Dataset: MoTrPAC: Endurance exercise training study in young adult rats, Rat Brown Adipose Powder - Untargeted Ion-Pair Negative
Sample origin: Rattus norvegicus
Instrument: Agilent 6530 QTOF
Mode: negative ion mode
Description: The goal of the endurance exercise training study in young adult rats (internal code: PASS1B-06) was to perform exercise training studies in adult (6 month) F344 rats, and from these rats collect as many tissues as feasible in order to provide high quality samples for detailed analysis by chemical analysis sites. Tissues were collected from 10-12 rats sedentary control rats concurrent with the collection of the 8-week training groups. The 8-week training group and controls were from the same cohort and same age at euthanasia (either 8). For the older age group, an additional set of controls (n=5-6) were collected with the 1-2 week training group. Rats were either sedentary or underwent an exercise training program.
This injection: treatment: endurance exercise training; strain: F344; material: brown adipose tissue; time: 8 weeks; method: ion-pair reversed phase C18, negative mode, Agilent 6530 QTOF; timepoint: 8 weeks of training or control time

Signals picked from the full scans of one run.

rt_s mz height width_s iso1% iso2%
10 470.880 2.0e3 11 - -
11 656.949 2.0e3 7 - -
13 638.956 2.1e3 8 - -
13 362.291 1.9e3 11 - -
14 618.930 2.1e3 4 - -
19 103.041 2.2e3 4 - -
20 119.036 2.7e3 7 - -
22 520.970 1.8e3 11 - -
27 536.921 2.2e3 8 - -
28 458.968 2.0e3 32 - -
29 428.931 1.9e3 11 - -
30 560.948 1.8e3 6 - -
31 616.936 2.7e3 16 - -
31 545.011 1.9e3 12 - -
32 540.975 2.6e3 6 - -
32 632.888 2.0e3 16 - -
33 532.925 2.8e3 26 - -
33 628.871 1.8e3 33 - -
36 650.918 1.9e3 18 - -
37 650.929 2.0e3 19 - -
40 638.971 2.2e3 7 - -
41 536.914 2.1e3 14 - -
41 656.946 1.9e3 12 - -
42 545.004 1.9e3 40 - -
42 370.914 1.9e3 19 - -
46 734.916 1.8e3 13 - -
47 540.970 3.0e3 20 - -
47 578.927 1.9e3 10 - -
48 368.919 3.2e3 30 - -
49 640.958 2.1e3 7 - -
49 382.983 1.9e3 22 - -
51 550.889 2.2e3 15 - -
51 554.886 1.9e3 19 - -
52 358.965 2.3e3 10 - -
52 610.905 2.1e3 12 - -
52 376.924 2.0e3 20 - -
52 169.048 1.9e3 17 - -
52 634.929 1.8e3 9 - -
54 1037.931 2.7e3 14 - -
54 370.919 2.6e3 15 - -
54 634.909 2.0e3 14 - -
55 616.932 3.0e3 17 - -
56 219.978 1.9e3 24 - -
57 452.916 3.1e3 18 - -
57 614.919 1.9e3 20 - -
58 158.939 3.8e3 21 - -
58 216.854 2.5e3 10 - -
58 536.919 2.4e3 22 - -
58 212.917 2.0e3 26 - -
59 512.930 2.4e3 21 - -
60 376.988 5.9e3 4 - -
60 146.967 4.0e3 5 - -
61 127.002 7.2e3 3 - -
61 602.974 7.1e3 14 - -
61 347.013 5.3e3 5 - -
61 520.974 5.3e3 6 - -
61 382.010 3.8e3 3 - -
61 676.941 3.0e3 4 - -
62 978.991 3.6e3 8 - -
63 848.985 5.4e3 8 - -
64 480.996 5.4e3 4 - -
64 758.960 4.5e3 8 - -
64 1166.973 4.4e3 5 - -
64 1130.942 4.4e3 5 - -
64 840.965 4.2e3 8 - -
64 1020.948 3.6e3 5 - -
64 1025.473 3.4e3 4 - -
64 1172.445 3.0e3 5 - -
64 406.014 3.0e3 5 - -
64 1157.956 2.9e3 8 - -
65 991.954 5.4e3 5 - -
65 1089.937 4.8e3 8 - -
65 254.975 4.7e3 5 - -
65 975.975 4.7e3 5 - -
65 716.925 4.4e3 12 - -
65 767.059 4.3e3 5 - -
65 865.039 4.0e3 5 - -
65 1076.896 3.9e3 4 - -
65 1083.451 3.6e3 4 - -
65 1007.934 3.5e3 4 - -
65 1179.933 3.4e3 7 - -
65 849.066 3.4e3 4 - -
65 814.903 3.3e3 7 - -
65 587.077 3.2e3 5 - -
65 751.088 3.2e3 4 - -
65 354.954 2.9e3 4 - -
65 505.073 2.9e3 4 - -
66 910.885 7.6e3 4 - -
66 700.952 6.9e3 11 - -
66 1172.872 6.7e3 6 - -
66 847.988 6.7e3 5 - -
66 1073.959 6.2e3 7 - -
66 826.880 6.2e3 4 - -
66 798.933 6.1e3 9 - -
66 992.944 6.1e3 5 - -
66 730.897 5.7e3 5 - -
66 548.914 5.4e3 4 - -
66 1171.932 5.3e3 7 102 -
66 1032.961 5.3e3 7 76 -
66 1098.918 5.2e3 5 - -
